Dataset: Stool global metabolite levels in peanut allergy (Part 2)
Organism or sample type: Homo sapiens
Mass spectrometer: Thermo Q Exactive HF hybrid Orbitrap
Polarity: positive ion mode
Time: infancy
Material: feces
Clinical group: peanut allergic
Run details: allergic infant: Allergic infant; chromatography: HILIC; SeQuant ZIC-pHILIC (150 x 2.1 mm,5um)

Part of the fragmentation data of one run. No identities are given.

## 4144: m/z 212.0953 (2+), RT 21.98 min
212.0952 | 1.000
58.0660 | 0.059
72.0816 | 0.039
90.0920 | 0.031
123.0116 | 0.026
195.1137 | 0.014
88.0762 | 0.012
168.0691 | 0.012
59.0499 | 0.012

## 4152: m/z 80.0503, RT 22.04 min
80.0503 | 1.000
53.0395 | 0.016

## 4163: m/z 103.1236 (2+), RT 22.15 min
86.0972 | 1.000
69.0708 | 0.089

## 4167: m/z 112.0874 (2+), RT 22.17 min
95.0610 | 1.000
112.0873 | 0.360
83.0613 | 0.086
68.0503 | 0.060

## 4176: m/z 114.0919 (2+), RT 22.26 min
114.0918 | 1.000
79.0549 | 0.079
96.0814 | 0.047
69.0707 | 0.046
69.5080 | 0.014
68.0504 | 0.014
78.9023 | 0.014
69.5346 | 0.014
58.9299 | 0.014
72.4613 | 0.013
97.0654 | 0.013
107.8691 | 0.013
75.5817 | 0.013
75.5770 | 0.012
82.4555 | 0.012
72.4672 | 0.011
78.9208 | 0.011
94.6439 | 0.011
94.6018 | 0.011
104.3427 | 0.011
82.4474 | 0.011
78.9795 | 0.011

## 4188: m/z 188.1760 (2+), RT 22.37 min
72.0816 | 1.000
188.1759 | 0.813
100.0762 | 0.701
171.1493 | 0.584
117.1026 | 0.213

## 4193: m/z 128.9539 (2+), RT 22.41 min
128.9537 | 1.000
62.9826 | 0.279
82.4373 | 0.025
72.4400 | 0.022
86.3416 | 0.022
72.4825 | 0.022
78.8779 | 0.020
96.2224 | 0.020
78.8140 | 0.019
78.8994 | 0.019
131.9261 | 0.019
58.9338 | 0.018
66.7068 | 0.018
54.1240 | 0.017
66.7834 | 0.016
59.3501 | 0.015
58.9306 | 0.015

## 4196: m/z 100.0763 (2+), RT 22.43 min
100.0762 | 1.000
56.0504 | 0.103
55.0552 | 0.061
83.0861 | 0.053
82.0661 | 0.021
107.8664 | 0.015
78.8753 | 0.013
93.8809 | 0.013
58.9290 | 0.012
72.3786 | 0.012
69.4538 | 0.012
78.9479 | 0.012
78.8388 | 0.011
72.5037 | 0.011
75.4864 | 0.011
82.3041 | 0.011
86.1382 | 0.011
69.6860 | 0.010

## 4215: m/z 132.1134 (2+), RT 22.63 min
132.1133 | 1.000
86.0971 | 0.330
73.0657 | 0.270
60.0565 | 0.196
55.0551 | 0.182
90.0921 | 0.180
86.3544 | 0.031
78.4897 | 0.031
72.0816 | 0.030
58.9309 | 0.029
75.3961 | 0.029
86.0013 | 0.027
96.2174 | 0.025
85.8568 | 0.025
85.8274 | 0.025
77.9343 | 0.024
86.0349 | 0.024
78.5969 | 0.023
89.8592 | 0.023
75.2909 | 0.023
99.0954 | 0.021
94.3889 | 0.021

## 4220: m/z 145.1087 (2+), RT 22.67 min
86.0608 | 1.000
145.1084 | 0.295
128.0819 | 0.267
60.0565 | 0.129
121.9662 | 0.092
118.0736 | 0.040
86.0972 | 0.039
75.5952 | 0.037
54.1264 | 0.035
78.8426 | 0.032
75.5221 | 0.032
72.4415 | 0.032
78.9153 | 0.032
78.9204 | 0.031
78.9069 | 0.030

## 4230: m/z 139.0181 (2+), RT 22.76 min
56.9657 | 1.000
75.5232 | 0.146
78.8421 | 0.138
78.8543 | 0.116
121.7787 | 0.114
86.1803 | 0.113
86.2008 | 0.111
77.9389 | 0.109
131.8549 | 0.106
107.8713 | 0.104
122.7259 | 0.099
153.8058 | 0.099
82.3847 | 0.098
78.8250 | 0.098
131.8663 | 0.096
153.8215 | 0.095
72.5557 | 0.094
70.6920 | 0.093
109.9013 | 0.091
110.1545 | 0.088
94.6065 | 0.085
146.0419 | 0.085

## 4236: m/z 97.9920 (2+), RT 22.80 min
56.9657 | 1.000
78.8032 | 0.049
107.8683 | 0.047
72.3684 | 0.039
72.3739 | 0.039
86.3562 | 0.038
96.2138 | 0.037
77.9350 | 0.036
78.7969 | 0.034
78.7424 | 0.033
86.3507 | 0.033
72.3159 | 0.032
69.4934 | 0.032
69.6009 | 0.032
82.5078 | 0.031

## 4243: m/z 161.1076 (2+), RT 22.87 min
144.0809 | 1.000
117.0702 | 0.067
143.0728 | 0.060
115.0548 | 0.036

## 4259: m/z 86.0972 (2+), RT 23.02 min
86.0972 | 1.000
69.0710 | 0.067
72.3525 | 0.017
72.3439 | 0.014
96.2199 | 0.014
75.3667 | 0.013
69.4249 | 0.012
75.4651 | 0.012
72.4345 | 0.012
66.6788 | 0.012
72.3483 | 0.011
69.5339 | 0.011
90.0604 | 0.011
90.1572 | 0.011
82.2810 | 0.011
50.2207 | 0.011
100.1214 | 0.011
69.4904 | 0.011
66.6513 | 0.011
70.6929 | 0.011
66.6828 | 0.010
75.3984 | 0.010

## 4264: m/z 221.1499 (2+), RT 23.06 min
72.0816 | 1.000
221.1499 | 0.527
204.1226 | 0.207
186.1123 | 0.172
185.1289 | 0.132
168.1020 | 0.122
203.1394 | 0.105
70.0660 | 0.056
78.8546 | 0.037
153.9360 | 0.030

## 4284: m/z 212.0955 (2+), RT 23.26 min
212.0954 | 1.000
58.0661 | 0.045
72.0816 | 0.035
123.0115 | 0.033
90.0921 | 0.033
88.0766 | 0.016
168.0696 | 0.012
195.1128 | 0.011
59.0501 | 0.010

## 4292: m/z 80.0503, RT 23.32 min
80.0503 | 1.000
53.0395 | 0.018

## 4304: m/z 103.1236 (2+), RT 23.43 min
86.0971 | 1.000
69.0707 | 0.088

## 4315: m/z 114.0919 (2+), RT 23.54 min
114.0918 | 1.000
79.0551 | 0.058
69.0706 | 0.056
96.0813 | 0.051
72.4400 | 0.023
78.8767 | 0.020
75.5578 | 0.019
69.5152 | 0.019
78.8671 | 0.019
75.5815 | 0.018
86.2112 | 0.016
75.4793 | 0.015
90.2712 | 0.015
72.4622 | 0.015
78.9066 | 0.014
78.9017 | 0.014
72.4315 | 0.014
96.2148 | 0.014
86.3539 | 0.013
82.4241 | 0.013
99.2745 | 0.013
58.9300 | 0.013

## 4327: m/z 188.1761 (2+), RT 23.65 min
72.0816 | 1.000
100.0763 | 0.671
188.1759 | 0.616
171.1494 | 0.534
117.1025 | 0.165

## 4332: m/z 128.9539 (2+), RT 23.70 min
128.9537 | 1.000
62.9827 | 0.194
86.3490 | 0.029
69.5175 | 0.026
78.8811 | 0.026
77.9299 | 0.023
78.9710 | 0.022
82.5220 | 0.022
72.4482 | 0.021
82.4447 | 0.021
86.2155 | 0.021
96.2098 | 0.021
72.4443 | 0.021
75.5182 | 0.020
107.8606 | 0.020
61.9749 | 0.020
75.6593 | 0.019
72.3886 | 0.019
75.6440 | 0.019
64.4051 | 0.019
69.5214 | 0.018
72.3474 | 0.018

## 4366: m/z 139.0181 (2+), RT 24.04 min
56.9657 | 1.000
78.9464 | 0.181
72.5077 | 0.166
75.6217 | 0.136
86.2896 | 0.129
78.9414 | 0.120
72.5407 | 0.120
78.9679 | 0.118
90.3516 | 0.116
90.3449 | 0.116
75.5660 | 0.109
99.2752 | 0.108
153.8536 | 0.107
77.9377 | 0.105
82.4954 | 0.104
78.9129 | 0.101
75.6272 | 0.101
86.2834 | 0.100
75.6422 | 0.098
86.2735 | 0.098
107.8710 | 0.098
78.9328 | 0.097

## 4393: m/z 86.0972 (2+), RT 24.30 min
86.0971 | 1.000
69.0708 | 0.071
72.3745 | 0.013
75.5153 | 0.012
72.3786 | 0.012
75.4868 | 0.012
75.4912 | 0.011
72.3433 | 0.011
69.4513 | 0.011
69.3957 | 0.011
82.3498 | 0.011
78.8132 | 0.010
78.8085 | 0.010
66.7014 | 0.010
75.5362 | 0.010
72.3198 | 0.010
64.1117 | 0.009
66.6490 | 0.009
78.8205 | 0.009
69.4550 | 0.009
69.4762 | 0.009
69.4723 | 0.009

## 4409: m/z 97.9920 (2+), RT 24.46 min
56.9657 | 1.000
75.5297 | 0.054
72.4124 | 0.050
78.7399 | 0.046
69.3993 | 0.045
69.4888 | 0.044
75.4014 | 0.043
78.7160 | 0.042
78.8481 | 0.042
82.2227 | 0.041
75.5248 | 0.041
86.0574 | 0.040
72.4173 | 0.040
72.2917 | 0.039
86.0632 | 0.038
75.5723 | 0.038
78.6921 | 0.038
61.7395 | 0.037
66.6313 | 0.036
78.7645 | 0.035
82.3947 | 0.035
77.7681 | 0.035

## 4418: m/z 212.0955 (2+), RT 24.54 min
212.0954 | 1.000
58.0661 | 0.063
72.0816 | 0.041
123.0115 | 0.034
90.0919 | 0.026
88.0765 | 0.019
168.0689 | 0.011
59.0499 | 0.009

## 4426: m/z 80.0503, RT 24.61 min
80.0503 | 1.000
53.0395 | 0.016

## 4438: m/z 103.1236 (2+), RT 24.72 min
86.0972 | 1.000
69.0707 | 0.076

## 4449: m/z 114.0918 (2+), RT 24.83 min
114.0918 | 1.000
69.0707 | 0.062
79.0550 | 0.055
96.0812 | 0.047
107.8807 | 0.017
68.0504 | 0.016
72.3989 | 0.015
58.9351 | 0.014
72.4449 | 0.014
78.8311 | 0.014
75.5590 | 0.014
90.1869 | 0.013
90.2808 | 0.013
97.0654 | 0.012
78.9105 | 0.012
121.7853 | 0.012
69.5155 | 0.011
78.8780 | 0.011
72.4687 | 0.011
69.4770 | 0.011
75.5399 | 0.011
90.2105 | 0.011

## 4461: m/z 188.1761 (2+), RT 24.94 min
72.0816 | 1.000
188.1761 | 0.671
100.0763 | 0.638
171.1494 | 0.533
117.1027 | 0.193

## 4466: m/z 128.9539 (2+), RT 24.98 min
128.9537 | 1.000
62.9826 | 0.215
77.9365 | 0.024
69.5788 | 0.022
86.2718 | 0.022
72.4852 | 0.020
107.8721 | 0.018
131.9921 | 0.017
78.9359 | 0.016
66.6557 | 0.016
104.3075 | 0.016
96.2163 | 0.016
100.1300 | 0.016
121.7731 | 0.015
66.6354 | 0.014
70.6328 | 0.014
75.5144 | 0.014
69.4518 | 0.014
94.8950 | 0.014
95.6733 | 0.014
82.3201 | 0.013
78.8853 | 0.013

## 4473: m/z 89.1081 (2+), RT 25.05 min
72.0816 | 1.000

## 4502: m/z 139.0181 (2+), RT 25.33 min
56.9656 | 1.000
78.8605 | 0.138
154.0521 | 0.125
107.8685 | 0.122
72.3753 | 0.117
64.2918 | 0.117
77.8352 | 0.114
69.4987 | 0.103
132.0547 | 0.100
96.2158 | 0.100
90.2509 | 0.099
79.0354 | 0.094
82.3395 | 0.092
69.5366 | 0.085
70.6882 | 0.084
84.0609 | 0.081
61.4138 | 0.080

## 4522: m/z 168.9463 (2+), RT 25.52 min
128.9537 | 1.000
152.0710 | 0.069
62.9825 | 0.048

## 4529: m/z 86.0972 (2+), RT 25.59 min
86.0971 | 1.000
69.0708 | 0.063
77.9365 | 0.013
78.7865 | 0.012
75.4709 | 0.012
72.3272 | 0.011
72.3602 | 0.010
66.6858 | 0.010
78.7491 | 0.010
72.2849 | 0.009
82.3304 | 0.009
72.3686 | 0.009
69.4073 | 0.009
69.3888 | 0.008
75.5124 | 0.008
78.7539 | 0.008
70.6896 | 0.008
90.1183 | 0.008
82.3257 | 0.008
64.0974 | 0.008
69.4381 | 0.008
94.4575 | 0.008

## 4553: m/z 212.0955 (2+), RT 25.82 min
212.0954 | 1.000
58.0660 | 0.058
72.0816 | 0.038
90.0921 | 0.037
123.0114 | 0.030
88.0766 | 0.017
168.0689 | 0.011
59.0502 | 0.007

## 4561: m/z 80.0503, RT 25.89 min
80.0502 | 1.000
53.0395 | 0.016

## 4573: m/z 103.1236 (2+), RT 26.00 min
86.0971 | 1.000
69.0707 | 0.087

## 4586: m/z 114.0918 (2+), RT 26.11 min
114.0918 | 1.000
79.0549 | 0.066
69.0707 | 0.065
96.0814 | 0.052
131.9022 | 0.016
75.3171 | 0.015
85.9357 | 0.014
78.6283 | 0.014
72.2107 | 0.013
68.0503 | 0.013
85.8181 | 0.012
78.6410 | 0.012
72.2913 | 0.012
75.2402 | 0.012
54.1247 | 0.011
78.6658 | 0.011
75.2158 | 0.011
75.2647 | 0.011
85.8477 | 0.011
69.2069 | 0.011
72.1617 | 0.011
97.0654 | 0.011

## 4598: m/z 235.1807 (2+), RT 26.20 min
86.0971 | 1.000
235.1808 | 0.462
58.0660 | 0.062

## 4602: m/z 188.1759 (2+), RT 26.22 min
72.0816 | 1.000
188.1758 | 0.625
100.0763 | 0.605
171.1493 | 0.487
117.1025 | 0.194
81.8167 | 0.040
85.5777 | 0.036
75.0021 | 0.036
78.3029 | 0.034
75.0066 | 0.033
78.3792 | 0.032
77.7786 | 0.031

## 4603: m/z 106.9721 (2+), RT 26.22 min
62.9825 | 1.000
75.3989 | 0.104
78.6831 | 0.102
121.7763 | 0.095
82.2188 | 0.092
78.7671 | 0.092
78.6596 | 0.090
72.3214 | 0.089
96.2215 | 0.089
77.9374 | 0.088
78.6554 | 0.086
78.7184 | 0.085
72.2426 | 0.085
82.1597 | 0.083
72.2634 | 0.082
78.7131 | 0.080
72.2145 | 0.080
75.4043 | 0.079
72.2892 | 0.079
69.4136 | 0.078
72.2949 | 0.076
72.3310 | 0.071

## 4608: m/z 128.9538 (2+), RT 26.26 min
128.9538 | 1.000
62.9826 | 0.197
61.9749 | 0.021

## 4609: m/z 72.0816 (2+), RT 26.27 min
72.0816 | 1.000
55.0551 | 0.021
75.3725 | 0.009
64.4167 | 0.009
64.0125 | 0.008
86.0047 | 0.008
69.3477 | 0.008
78.6845 | 0.008
69.3427 | 0.008
78.6905 | 0.008
66.4592 | 0.006
78.7399 | 0.006
69.3141 | 0.006
85.9211 | 0.006
78.5932 | 0.006
78.6289 | 0.006
85.9796 | 0.006
78.6166 | 0.006
57.3126 | 0.006
58.9376 | 0.006
89.9818 | 0.006
57.9511 | 0.005

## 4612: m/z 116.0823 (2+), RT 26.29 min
116.0822 | 1.000
98.0719 | 0.643
70.0659 | 0.170
72.0565 | 0.120
60.0565 | 0.098
74.0607 | 0.062
57.0344 | 0.060
78.7314 | 0.025
69.4387 | 0.023
75.4173 | 0.023
72.3779 | 0.022
131.9858 | 0.022
75.4920 | 0.022
66.6395 | 0.021
75.3772 | 0.021
58.9329 | 0.021
78.7885 | 0.020
72.3030 | 0.020
75.4554 | 0.020

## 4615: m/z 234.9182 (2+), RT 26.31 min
128.9538 | 1.000
86.0972 | 0.787
58.0662 | 0.040

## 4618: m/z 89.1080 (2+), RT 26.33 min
72.0816 | 1.000

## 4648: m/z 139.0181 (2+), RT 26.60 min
56.9657 | 1.000
79.0242 | 0.323
79.0305 | 0.312
154.1411 | 0.248
86.3718 | 0.225
72.5764 | 0.225
86.3782 | 0.222
82.5818 | 0.219
75.7032 | 0.212
82.5758 | 0.207
69.6447 | 0.194
69.5934 | 0.190
132.1481 | 0.189
79.0733 | 0.181
69.6401 | 0.177
129.0131 | 0.172
86.3648 | 0.172
72.5818 | 0.171
107.8816 | 0.169
69.6494 | 0.165
122.1797 | 0.163
79.0185 | 0.161

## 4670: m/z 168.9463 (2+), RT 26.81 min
128.9538 | 1.000
152.0715 | 0.062

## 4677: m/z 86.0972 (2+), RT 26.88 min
86.0972 | 1.000
69.0708 | 0.062
72.3364 | 0.012
72.4267 | 0.012
78.8624 | 0.011
75.3559 | 0.011
66.7437 | 0.010
75.5396 | 0.009
69.4981 | 0.009
58.0660 | 0.009
72.2538 | 0.008
64.1534 | 0.008
104.2718 | 0.008
82.4103 | 0.008
58.9299 | 0.008
69.4178 | 0.007
82.3834 | 0.007
78.6608 | 0.007

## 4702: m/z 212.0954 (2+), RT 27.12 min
212.0954 | 1.000
58.0660 | 0.049
72.0815 | 0.040
90.0921 | 0.031
123.0112 | 0.031
168.0694 | 0.011
88.0765 | 0.006

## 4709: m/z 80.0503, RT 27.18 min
80.0503 | 1.000
53.0395 | 0.017

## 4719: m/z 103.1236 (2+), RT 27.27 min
86.0971 | 1.000
69.0707 | 0.071

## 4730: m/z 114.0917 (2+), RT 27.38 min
114.0918 | 1.000
79.0550 | 0.058
96.0813 | 0.052
69.0707 | 0.051
82.3965 | 0.018
86.1860 | 0.017
75.5229 | 0.016
78.8432 | 0.016
86.0970 | 0.016
72.4448 | 0.015
78.8559 | 0.015
78.8649 | 0.012
66.7424 | 0.011
100.0895 | 0.011
75.5348 | 0.011
75.5272 | 0.011
72.4494 | 0.011
96.2255 | 0.011
86.0603 | 0.011
69.4666 | 0.010
107.8782 | 0.010
78.7558 | 0.010

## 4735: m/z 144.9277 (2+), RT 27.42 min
121.9667 | 1.000
144.9277 | 0.873
62.9300 | 0.355
78.9359 | 0.081
121.7883 | 0.070
86.2615 | 0.067
72.4921 | 0.067
86.0974 | 0.067
78.9213 | 0.066
86.2710 | 0.061
69.5675 | 0.061
78.9303 | 0.061
78.9669 | 0.061
136.3601 | 0.058
131.9289 | 0.056
75.5980 | 0.056
69.5837 | 0.055
72.3925 | 0.055
153.8971 | 0.054
69.5630 | 0.054
109.6942 | 0.054
75.6108 | 0.054

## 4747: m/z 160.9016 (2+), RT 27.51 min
160.9016 | 1.000
144.0807 | 0.103
78.9445 | 0.020
75.6491 | 0.020
72.5644 | 0.020
94.6287 | 0.018
82.4366 | 0.017
78.9806 | 0.016
94.5262 | 0.016
78.8643 | 0.016
69.5280 | 0.016
82.4611 | 0.016
72.3810 | 0.016
72.5037 | 0.016
78.8875 | 0.016
62.6331 | 0.015
107.8842 | 0.015
72.4782 | 0.015
132.0041 | 0.015
75.6165 | 0.015
153.9539 | 0.015
77.9489 | 0.015

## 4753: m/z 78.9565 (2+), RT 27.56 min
78.9565 | 1.000
63.9986 | 0.188
58.9358 | 0.181
96.2261 | 0.160
81.6694 | 0.150
71.7828 | 0.133
86.3641 | 0.132
85.4649 | 0.130
85.3467 | 0.127
74.8459 | 0.126
68.9072 | 0.120
71.9472 | 0.120
98.3080 | 0.120
70.6960 | 0.119
93.7165 | 0.117
74.8066 | 0.117
66.2173 | 0.104
68.9205 | 0.099
51.7221 | 0.090

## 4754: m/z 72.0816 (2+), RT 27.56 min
72.0816 | 1.000
86.3637 | 0.008
69.2825 | 0.006
69.3230 | 0.006
54.1269 | 0.006
77.9443 | 0.006
66.4939 | 0.005
69.3537 | 0.005
75.2027 | 0.005

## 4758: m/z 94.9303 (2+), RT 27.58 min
94.9303 | 1.000
72.5046 | 0.021
69.5375 | 0.019
72.5262 | 0.018
72.4668 | 0.018
86.2883 | 0.018
75.6040 | 0.017
78.9046 | 0.017
72.5451 | 0.017
69.5644 | 0.016
66.7869 | 0.016
72.5304 | 0.016
72.3768 | 0.015
64.2278 | 0.015
78.9291 | 0.015
69.5976 | 0.015
72.4842 | 0.015
69.5727 | 0.015
69.5492 | 0.014
69.5785 | 0.014
82.4625 | 0.014
54.9875 | 0.013

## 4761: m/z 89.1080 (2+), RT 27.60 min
72.0816 | 1.000

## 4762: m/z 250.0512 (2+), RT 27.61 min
250.0513 | 1.000
160.9671 | 0.431
153.5478 | 0.054
181.4116 | 0.042
86.3704 | 0.041
78.7413 | 0.041
86.0593 | 0.040
96.2328 | 0.039
72.4551 | 0.038
131.6403 | 0.038
217.6131 | 0.036
78.8687 | 0.036
121.7919 | 0.035
107.8860 | 0.035
82.2749 | 0.035
184.4991 | 0.034
86.0246 | 0.034
77.9497 | 0.033
115.2577 | 0.033
75.4198 | 0.033
82.2172 | 0.031
75.4016 | 0.029
